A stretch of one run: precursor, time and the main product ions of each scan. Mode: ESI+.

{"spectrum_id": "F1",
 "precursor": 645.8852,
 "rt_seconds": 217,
 "mz_array": [89.0588, 133.0857, 177.1096, 188.1024, 635.3980, 637.3807, 637.8731, 643.4064, 644.0093, 645.8888],
 "intensity_array": [42, 37, 19, 24, 23, 19, 20, 36, 23, 100]}

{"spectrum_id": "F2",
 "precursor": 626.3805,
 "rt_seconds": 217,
 "mz_array": [89.0586, 133.0847, 177.1095, 199.1288, 221.1360, 245.9360, 541.0090, 623.0314, 623.8712, 624.0325],
 "intensity_array": [17, 24, 20, 6, 11, 5, 7, 100, 9, 24]}

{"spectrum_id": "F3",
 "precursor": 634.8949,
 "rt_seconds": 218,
 "mz_array": [89.0593, 133.0858, 144.0765, 166.0897, 175.0945, 177.1095, 221.1373, 276.1589, 295.6935, 633.3452],
 "intensity_array": [100, 76, 18, 15, 10, 42, 32, 18, 10, 21]}

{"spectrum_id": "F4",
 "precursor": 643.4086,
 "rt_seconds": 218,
 "mz_array": [89.0579, 133.0835, 177.1116, 221.1395, 626.3862, 634.8961, 635.3938, 637.3710, 637.8715, 643.4135],
 "intensity_array": [66, 100, 78, 35, 23, 81, 30, 38, 51, 47]}

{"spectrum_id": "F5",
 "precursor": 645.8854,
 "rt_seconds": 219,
 "mz_array": [87.0419, 89.0590, 133.0853, 144.0771, 177.1110, 221.1411, 643.4033, 643.9094, 644.0031, 645.8826],
 "intensity_array": [20, 93, 87, 27, 60, 33, 36, 20, 24, 100]}

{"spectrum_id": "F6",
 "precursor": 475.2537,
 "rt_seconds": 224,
 "mz_array": [80.0531, 89.0580, 124.0785, 133.0849, 146.0921, 155.1017, 168.1057, 177.1096, 221.1321, 475.2531],
 "intensity_array": [26, 57, 28, 74, 13, 16, 13, 47, 18, 100]}

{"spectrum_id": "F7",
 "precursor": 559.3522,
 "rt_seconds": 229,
 "mz_array": [133.0861, 215.1275, 216.1300, 259.1523, 347.2074, 523.3167, 541.3217, 557.3127, 557.6456, 559.3471],
 "intensity_array": [16, 100, 9, 17, 6, 21, 27, 11, 13, 10]}

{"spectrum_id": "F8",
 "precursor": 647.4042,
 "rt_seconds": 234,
 "mz_array": [89.0582, 215.1279, 216.1351, 259.1529, 303.1809, 347.2034, 611.3612, 629.3742, 630.3672, 647.3972],
 "intensity_array": [7, 100, 7, 9, 12, 6, 7, 12, 7, 14]}

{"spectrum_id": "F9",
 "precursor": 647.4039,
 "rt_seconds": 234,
 "mz_array": [89.0589, 133.0834, 215.1267, 259.1496, 303.1787, 347.2021, 611.3667, 629.3737, 644.0224, 647.4048],
 "intensity_array": [13, 11, 100, 22, 12, 9, 19, 16, 9, 34]}

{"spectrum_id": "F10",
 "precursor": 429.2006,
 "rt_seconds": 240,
 "mz_array": [178.0855, 209.1785, 246.0753, 276.1493, 304.1178, 305.1192, 350.0305, 388.9796, 419.6984, 429.2014],
 "intensity_array": [20, 11, 33, 15, 85, 14, 14, 15, 15, 100]}

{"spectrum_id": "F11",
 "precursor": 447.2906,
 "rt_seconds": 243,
 "mz_array": [128.0716, 161.1321, 193.0490, 271.2048, 410.2985, 428.3133, 429.3163, 430.3246, 431.3341, 447.2938],
 "intensity_array": [4, 4, 3, 4, 3, 46, 14, 4, 3, 100]}

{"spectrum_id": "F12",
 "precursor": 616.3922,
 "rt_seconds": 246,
 "mz_array": [229.1404, 229.9222, 245.9381, 269.9389, 289.9397, 331.9507, 413.9740, 475.9911, 540.0146, 616.3958],
 "intensity_array": [100, 64, 63, 57, 78, 77, 52, 69, 79, 81]}

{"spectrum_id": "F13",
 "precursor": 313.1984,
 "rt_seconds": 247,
 "mz_array": [136.9756, 151.0239, 151.1136, 193.1265, 199.0447, 213.1660, 231.0673, 271.1551, 293.1045, 313.1989],
 "intensity_array": [12, 7, 9, 10, 9, 8, 15, 8, 11, 100]}

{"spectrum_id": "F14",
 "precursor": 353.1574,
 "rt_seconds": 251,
 "mz_array": [81.0681, 86.0976, 110.1059, 120.9782, 183.0534, 185.0241, 202.9959, 272.1559, 293.1317, 353.1587],
 "intensity_array": [11, 10, 9, 10, 8, 10, 11, 11, 19, 100]}

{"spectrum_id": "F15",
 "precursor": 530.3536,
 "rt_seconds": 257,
 "mz_array": [89.0601, 133.0832, 143.1059, 177.1131, 183.1388, 289.2169, 513.3313, 528.3353, 528.8408, 530.3564],
 "intensity_array": [14, 18, 100, 10, 8, 8, 17, 10, 12, 52]}

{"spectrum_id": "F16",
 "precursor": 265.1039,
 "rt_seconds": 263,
 "mz_array": [119.0506, 133.0503, 154.9400, 156.9996, 230.0956, 249.1002, 253.8850],
 "intensity_array": [100, 90, 77, 80, 93, 73, 67]}

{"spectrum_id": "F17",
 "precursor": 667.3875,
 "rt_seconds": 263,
 "mz_array": [87.0403, 144.1117, 163.0139, 197.0959, 261.1258, 283.1202, 521.3214, 525.0576, 664.4208, 667.3912],
 "intensity_array": [4, 3, 4, 6, 4, 4, 4, 4, 7, 100]}

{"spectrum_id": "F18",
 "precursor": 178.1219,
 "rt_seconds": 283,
 "mz_array": [118.9204, 119.0457, 120.0545, 137.1335, 150.0069, 167.0192, 178.1198],
 "intensity_array": [11, 25, 6, 8, 9, 5, 100]}

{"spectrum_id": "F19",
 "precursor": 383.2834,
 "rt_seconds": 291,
 "mz_array": [133.0936, 171.1369, 172.1390, 365.2545],
 "intensity_array": [2, 100, 10, 17]}

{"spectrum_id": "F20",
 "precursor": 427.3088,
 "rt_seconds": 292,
 "mz_array": [133.0843, 171.1374, 172.1404, 409.2796, 410.2871],
 "intensity_array": [2, 100, 11, 14, 4]}

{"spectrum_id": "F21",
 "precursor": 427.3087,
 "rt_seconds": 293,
 "mz_array": [133.0839, 171.1373, 172.1408, 177.1136, 409.2796, 410.2780],
 "intensity_array": [3, 100, 11, 2, 16, 4]}

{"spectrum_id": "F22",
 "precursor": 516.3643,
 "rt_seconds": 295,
 "mz_array": [89.0583, 133.0846, 171.1371, 172.1408, 177.1117, 497.3315, 498.3374, 514.3582],
 "intensity_array": [3, 5, 100, 10, 3, 21, 6, 24]}

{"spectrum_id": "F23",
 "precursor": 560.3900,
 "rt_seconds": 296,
 "mz_array": [89.0584, 133.0857, 171.1373, 172.1401, 177.1110, 541.3572, 542.3621, 543.3646, 558.3845, 560.3906],
 "intensity_array": [5, 6, 100, 8, 4, 25, 6, 2, 53, 3]}

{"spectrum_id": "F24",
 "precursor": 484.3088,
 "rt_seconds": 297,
 "mz_array": [103.0377, 171.1376, 172.1388, 222.1555, 373.1274, 449.2709, 467.2804, 481.2111, 482.2055, 484.3086],
 "intensity_array": [5, 100, 16, 4, 3, 3, 3, 4, 4, 19]}

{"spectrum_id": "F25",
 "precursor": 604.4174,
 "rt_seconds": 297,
 "mz_array": [89.0589, 133.0849, 171.1370, 172.1404, 177.1119, 463.2514, 585.3844, 586.3867, 602.4110, 604.4162],
 "intensity_array": [5, 6, 100, 9, 2, 3, 14, 4, 47, 3]}

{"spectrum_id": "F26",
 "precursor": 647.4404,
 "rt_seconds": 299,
 "mz_array": [89.0583, 133.0844, 171.1372, 172.1415, 177.1120, 629.4104, 630.4149, 647.4368],
 "intensity_array": [10, 7, 100, 10, 3, 15, 5, 23]}

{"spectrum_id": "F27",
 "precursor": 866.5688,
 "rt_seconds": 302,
 "mz_array": [89.0591, 133.0846, 155.0981, 171.1379, 172.1391, 177.1153, 476.3318, 768.1465, 849.5405, 866.5739],
 "intensity_array": [6, 10, 6, 100, 10, 6, 5, 5, 6, 86]}

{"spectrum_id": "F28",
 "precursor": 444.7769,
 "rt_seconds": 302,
 "mz_array": [89.0579, 133.0849, 171.1360, 172.1406, 175.0957, 177.1126, 221.1456, 232.1286, 427.2857, 443.2372],
 "intensity_array": [15, 13, 100, 8, 6, 7, 10, 6, 5, 5]}

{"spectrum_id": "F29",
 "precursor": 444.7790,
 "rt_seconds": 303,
 "mz_array": [89.0585, 127.1094, 171.1365, 172.1414, 205.1588, 229.1613, 380.8694, 409.2926, 426.2840, 427.2811],
 "intensity_array": [10, 8, 100, 15, 10, 7, 6, 11, 7, 16]}

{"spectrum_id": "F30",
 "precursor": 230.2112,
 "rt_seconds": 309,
 "mz_array": [109.1058, 158.0765, 164.9723, 202.2151, 212.2013, 213.1855, 230.2142],
 "intensity_array": [7, 5, 5, 47, 29, 8, 100]}

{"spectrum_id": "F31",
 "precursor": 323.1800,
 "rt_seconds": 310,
 "mz_array": [123.1144, 135.1169, 171.1339, 184.1407, 203.1102, 219.1747, 263.1655, 264.1658, 265.1418, 323.1818],
 "intensity_array": [17, 10, 10, 16, 10, 10, 20, 18, 20, 100]}

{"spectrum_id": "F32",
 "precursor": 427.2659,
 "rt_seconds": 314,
 "mz_array": [211.2079, 247.1668, 254.2466, 285.2401, 286.2448, 287.2557, 357.1475, 365.2157, 408.2514, 409.2540],
 "intensity_array": [9, 7, 9, 100, 28, 6, 7, 12, 18, 6]}

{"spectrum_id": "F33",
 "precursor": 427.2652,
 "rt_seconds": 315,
 "mz_array": [95.0865, 254.2444, 285.2409, 286.2408, 365.2102, 408.2454, 409.2593, 425.2215, 425.2510, 427.2642],
 "intensity_array": [7, 19, 100, 30, 21, 12, 15, 8, 8, 10]}

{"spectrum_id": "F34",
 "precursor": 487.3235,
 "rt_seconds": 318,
 "mz_array": [89.0591, 95.0846, 145.1039, 175.1419, 339.0335, 405.1661, 419.1706, 426.1475, 484.2411, 487.3235],
 "intensity_array": [11, 17, 15, 13, 12, 13, 12, 16, 17, 100]}

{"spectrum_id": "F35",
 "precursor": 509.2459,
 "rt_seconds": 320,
 "mz_array": [127.1159, 159.1004, 197.1083, 240.1327, 269.2128, 329.1853, 389.1904, 437.2338, 449.2116, 506.3457],
 "intensity_array": [39, 43, 43, 40, 83, 91, 43, 100, 85, 46]}

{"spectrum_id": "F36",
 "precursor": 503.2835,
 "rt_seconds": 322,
 "mz_array": [121.0993, 135.0780, 141.0713, 172.1418, 205.1579, 364.2365, 375.7354, 435.1477, 458.1768, 503.2805],
 "intensity_array": [5, 4, 6, 6, 5, 5, 4, 6, 16, 100]}

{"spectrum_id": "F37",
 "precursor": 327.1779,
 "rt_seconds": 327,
 "mz_array": [91.0521, 121.1025, 151.1140, 163.1415, 185.0207, 192.0767, 198.1457, 214.0986, 303.1669, 327.1786],
 "intensity_array": [9, 8, 8, 7, 9, 9, 8, 9, 8, 100]}

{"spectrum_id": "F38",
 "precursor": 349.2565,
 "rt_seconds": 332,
 "mz_array": [81.0677, 95.0857, 151.1463, 195.1208, 199.1684, 200.1720, 201.1771, 211.1703, 271.1874, 272.1930],
 "intensity_array": [3, 10, 9, 4, 100, 12, 2, 6, 8, 3]}

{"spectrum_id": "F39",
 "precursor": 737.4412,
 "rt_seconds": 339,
 "mz_array": [239.1797, 309.2213, 371.1654, 656.6586, 679.3636, 734.3580, 734.4332, 735.3554, 735.3992, 735.5071],
 "intensity_array": [24, 26, 28, 34, 43, 38, 38, 31, 25, 100]}

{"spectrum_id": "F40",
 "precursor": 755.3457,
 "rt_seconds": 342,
 "mz_array": [141.0675, 159.1149, 573.3181, 575.2890, 635.3050, 693.3266, 695.3288, 753.3654, 753.4744, 755.3505],
 "intensity_array": [9, 10, 11, 14, 16, 14, 37, 69, 11, 100]}

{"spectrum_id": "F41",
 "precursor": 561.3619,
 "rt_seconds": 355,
 "mz_array": [133.0862, 239.1644, 252.1272, 345.2478, 445.2675, 512.8286, 558.3674, 559.3409, 559.3772, 561.3597],
 "intensity_array": [5, 5, 5, 5, 5, 5, 11, 7, 5, 100]}

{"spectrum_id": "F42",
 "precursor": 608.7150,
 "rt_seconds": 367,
 "mz_array": [85.1001, 89.0584, 121.0637, 133.0849, 165.0907, 177.1106, 221.1378, 291.2296, 607.0598, 608.7068],
 "intensity_array": [34, 100, 32, 89, 29, 66, 48, 33, 29, 60]}

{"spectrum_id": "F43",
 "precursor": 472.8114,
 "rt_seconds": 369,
 "mz_array": [89.0586, 133.0835, 166.0864, 177.1107, 183.1736, 227.2000, 228.2036, 229.2073, 232.1260, 464.2956],
 "intensity_array": [12, 16, 3, 6, 2, 100, 17, 3, 3, 5]}

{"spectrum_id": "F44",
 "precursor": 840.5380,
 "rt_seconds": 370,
 "mz_array": [133.0852, 227.2002, 228.2041, 639.3590, 836.5823, 837.5039, 837.5883, 838.0057, 838.5048, 840.5380],
 "intensity_array": [2, 4, 4, 2, 2, 5, 2, 4, 3, 100]}

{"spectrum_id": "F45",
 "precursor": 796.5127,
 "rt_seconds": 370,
 "mz_array": [133.0848, 227.1992, 228.2022, 595.3293, 792.5607, 793.4777, 793.5587, 793.9816, 794.4807, 796.5119],
 "intensity_array": [2, 4, 2, 3, 4, 9, 2, 8, 3, 100]}

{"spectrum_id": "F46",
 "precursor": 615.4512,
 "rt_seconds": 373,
 "mz_array": [89.0589, 133.0852, 177.1111, 227.2000, 228.2035, 597.4214, 598.4240, 615.4506],
 "intensity_array": [4, 5, 2, 100, 14, 18, 6, 20]}

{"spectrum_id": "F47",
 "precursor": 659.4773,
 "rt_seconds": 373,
 "mz_array": [89.0587, 133.0853, 177.1112, 227.1999, 228.2032, 641.4474, 642.4510, 659.4773],
 "intensity_array": [6, 6, 3, 100, 16, 11, 4, 19]}

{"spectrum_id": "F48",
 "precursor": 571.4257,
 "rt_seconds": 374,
 "mz_array": [89.0589, 133.0851, 227.2000, 228.2034, 553.3940, 554.3983, 571.4249],
 "intensity_array": [3, 4, 100, 15, 15, 5, 9]}

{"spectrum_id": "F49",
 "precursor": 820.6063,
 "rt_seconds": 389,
 "mz_array": [89.0576, 133.0833, 237.1654, 523.3020, 583.3257, 704.3740, 741.4141, 763.3989, 817.5107, 820.6054],
 "intensity_array": [52, 49, 33, 49, 33, 35, 28, 63, 29, 100]}

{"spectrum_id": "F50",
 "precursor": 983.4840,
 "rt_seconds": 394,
 "mz_array": [563.3225, 683.3710, 743.4001, 803.4309, 863.4342, 923.4504, 979.4793, 981.5095, 981.6250, 983.4891],
 "intensity_array": [8, 8, 9, 9, 13, 9, 9, 29, 21, 100]}

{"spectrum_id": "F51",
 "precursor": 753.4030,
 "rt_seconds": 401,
 "mz_array": [453.2929, 513.3146, 633.3599, 693.3731, 694.3865, 749.4564, 750.4706, 751.4229, 751.5194, 753.4015],
 "intensity_array": [12, 11, 20, 18, 15, 22, 26, 35, 16, 100]}

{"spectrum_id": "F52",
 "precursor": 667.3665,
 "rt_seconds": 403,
 "mz_array": [175.1461, 487.3033, 547.3300, 548.3296, 605.3648, 607.3482, 608.3433, 664.4333, 665.3879, 667.3696],
 "intensity_array": [5, 11, 8, 6, 5, 23, 10, 8, 27, 100]}

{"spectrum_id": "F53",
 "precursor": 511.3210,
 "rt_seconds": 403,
 "mz_array": [89.0599, 133.0874, 166.0902, 227.1999, 228.2007, 255.2310, 256.2317, 333.1900, 465.3406, 511.3198],
 "intensity_array": [6, 10, 3, 100, 16, 73, 13, 4, 4, 92]}

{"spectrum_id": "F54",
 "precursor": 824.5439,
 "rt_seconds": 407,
 "mz_array": [255.2310, 256.2341, 595.3276, 820.5920, 821.5944, 824.5440],
 "intensity_array": [2, 2, 2, 2, 1, 100]}

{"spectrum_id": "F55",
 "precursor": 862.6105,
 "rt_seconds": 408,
 "mz_array": [89.0580, 133.0856, 255.2312, 256.2332, 257.2357, 691.4608, 692.4776, 845.5782, 859.5598, 862.6104],
 "intensity_array": [8, 11, 100, 20, 4, 3, 4, 5, 4, 64]}

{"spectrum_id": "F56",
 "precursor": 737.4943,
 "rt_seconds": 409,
 "mz_array": [735.4878, 737.4935],
 "intensity_array": [100, 10]}

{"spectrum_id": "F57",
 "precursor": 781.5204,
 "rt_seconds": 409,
 "mz_array": [779.5135, 781.5212],
 "intensity_array": [100, 10]}

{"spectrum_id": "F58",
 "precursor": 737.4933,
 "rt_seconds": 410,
 "mz_array": [735.4879, 737.4942],
 "intensity_array": [100, 12]}

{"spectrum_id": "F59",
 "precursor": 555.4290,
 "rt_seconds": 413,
 "mz_array": [133.0847, 255.2312, 256.2343, 257.2364, 537.4001, 538.4028, 555.4290],
 "intensity_array": [3, 100, 19, 2, 19, 5, 7]}

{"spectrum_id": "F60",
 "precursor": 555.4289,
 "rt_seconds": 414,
 "mz_array": [89.0587, 133.0848, 255.2314, 256.2348, 537.3993, 538.4030, 555.4298],
 "intensity_array": [3, 3, 100, 16, 15, 5, 7]}

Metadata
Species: Homo sapiens
MS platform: maXis
Study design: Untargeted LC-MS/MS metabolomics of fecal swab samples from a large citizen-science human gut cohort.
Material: feces
Clinical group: unhealthy (not otherwise specified)
Extract: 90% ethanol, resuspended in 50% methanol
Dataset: AmericanGut3K dataset
Repository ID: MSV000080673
